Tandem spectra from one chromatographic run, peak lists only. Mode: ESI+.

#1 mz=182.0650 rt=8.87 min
98.973 3
109.065 3
110.061 3
118.050 2
132.954 2
138.053 3
140.058 10
153.128 16
154.129 2
155.947 2
156.049 6
157.060 4
164.057 19
164.084 2
165.048 2
182.065 100

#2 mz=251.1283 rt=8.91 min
80.939 10
82.042 10
86.085 9
102.037 9
105.060 11
110.060 42
119.037 8
133.094 10
134.085 6
147.991 10
157.120 10
162.884 6
167.105 8
173.112 8
178.114 8
195.094 8
204.096 5
211.127 13
223.136 8
234.101 16
234.161 7
251.128 100

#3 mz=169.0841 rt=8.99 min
85.053 6
114.084 7
124.066 8
124.101 8
126.056 6
138.038 6
151.078 13
169.082 100

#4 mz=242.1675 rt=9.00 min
84.035 4
84.074 12
86.087 6
90.970 4
108.037 3
113.026 3
113.094 5
120.068 7
123.077 5
125.061 4
129.090 3
141.092 29
142.093 4
164.067 3
169.084 3
170.084 6
181.083 9
197.149 16
199.193 3
225.142 72
226.145 9
242.167 100

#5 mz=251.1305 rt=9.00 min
80.934 3
81.036 2
82.045 4
82.937 4
86.091 7
93.036 4
108.079 4
110.062 32
111.067 8
121.027 3
123.106 3
138.056 3
166.048 8
178.121 23
191.079 5
195.116 3
205.116 4
212.221 3
223.089 5
223.139 10
234.109 4
251.130 100

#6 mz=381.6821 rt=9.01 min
84.033 8
84.074 16
118.074 8
129.089 9
136.064 100
137.066 14
147.031 9
181.079 12
211.037 6
215.122 11
239.128 6
240.124 14
247.102 7
291.155 15
292.102 6
297.168 6
297.208 6
300.153 7
309.179 6
343.222 7
365.158 10
365.868 7

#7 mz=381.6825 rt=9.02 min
84.075 16
102.045 12
107.062 10
118.079 11
119.038 23
119.066 12
129.091 65
136.061 100
137.068 11
181.084 15
202.066 14
215.122 44
229.090 17
239.134 31
240.119 42
257.146 15
292.105 12
306.128 20
323.131 15
332.151 19
350.166 19
364.657 16

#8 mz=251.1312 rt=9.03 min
83.055 3
84.072 3
93.034 3
95.053 6
110.063 12
120.072 3
126.082 3
134.058 3
136.064 3
166.050 6
167.105 3
178.125 4
191.131 3
193.189 3
195.104 5
206.115 3
212.210 3
223.138 9
225.138 3
234.019 4
234.103 5
251.132 100

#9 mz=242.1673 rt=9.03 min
84.074 27
86.053 12
86.089 23
109.092 10
112.065 38
113.094 7
114.045 10
115.062 12
134.959 11
141.091 33
150.058 9
152.116 7
164.069 7
169.083 11
170.092 9
180.125 8
183.075 7
197.153 7
225.140 38
226.102 11
226.150 18
242.168 100

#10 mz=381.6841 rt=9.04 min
79.047 10
80.942 11
91.048 13
101.064 13
119.040 29
129.054 10
136.066 100
137.068 16
141.081 13
146.996 11
181.085 26
185.081 11
215.120 30
264.160 15
288.088 11
292.108 21
336.172 12
341.659 16
360.384 12
376.154 11
379.205 11
380.099 12

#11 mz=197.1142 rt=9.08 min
98.056 3
100.068 5
109.032 2
110.057 2
113.062 3
125.061 2
127.074 2
129.016 2
135.080 2
137.095 1
141.128 2
153.049 2
153.128 2
154.062 5
155.067 2
160.063 2
169.121 11
170.124 2
178.075 2
181.079 2
197.114 100

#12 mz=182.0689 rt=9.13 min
96.036 5
97.062 5
110.064 4
111.034 5
122.093 4
123.072 3
125.063 4
126.049 6
127.010 5
140.061 8
142.147 5
153.127 15
154.135 6
155.037 5
155.106 15
156.035 5
159.957 4
161.952 4
163.073 4
164.059 11
165.064 5
182.068 100

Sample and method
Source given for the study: Escherichia coli
Acquired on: maXis 4G
Study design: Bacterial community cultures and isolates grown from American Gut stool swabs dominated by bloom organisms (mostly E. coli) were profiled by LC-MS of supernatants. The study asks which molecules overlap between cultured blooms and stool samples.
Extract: solid-phase extraction, methanol eluate
Material: culture supernatant
Medium: tryptic soy broth
Dataset: AMG Bloom Attack
Accession: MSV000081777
